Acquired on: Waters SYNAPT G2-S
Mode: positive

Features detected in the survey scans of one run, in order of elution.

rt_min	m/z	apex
2.81	207.112	1.3e3
2.81	684.199	8.3e2
2.81	227.139	6.7e2
2.81	223.168	5.9e2
2.81	135.030	5.1e2
2.83	176.037	7.4e2
2.83	373.240	4.7e2
2.83	287.159	4.5e2
2.83	168.065	4.5e2
2.83	261.089	4.4e2
2.83	210.100	4.1e2
2.84	158.027	1.6e3
2.84	338.170	5.4e2
2.84	330.227	4.3e2
2.84	166.050	4.1e2
2.86	279.092	7.2e2
2.86	296.160	6.7e2
2.86	263.084	4.8e2
2.86	239.140	4.6e2
2.86	183.113	4.5e2
2.86	297.156	4.0e2
2.88	247.074	1.5e3
2.88	182.081	8.8e2
2.88	223.132	8.5e2
2.88	311.166	5.1e2
2.89	268.117	1.8e3
2.89	269.149	1.4e3
2.89	259.165	1.1e3
2.89	195.112	9.7e2
2.89	252.134	8.3e2
2.89	264.142	8.0e2
2.89	313.118	6.5e2
2.89	267.142	6.4e2
2.89	423.197	6.3e2
2.89	265.155	5.9e2
2.89	327.167	5.4e2
2.89	226.179	5.3e2
2.89	173.081	5.0e2
2.89	685.204	4.6e2
2.91	154.122	1.3e3
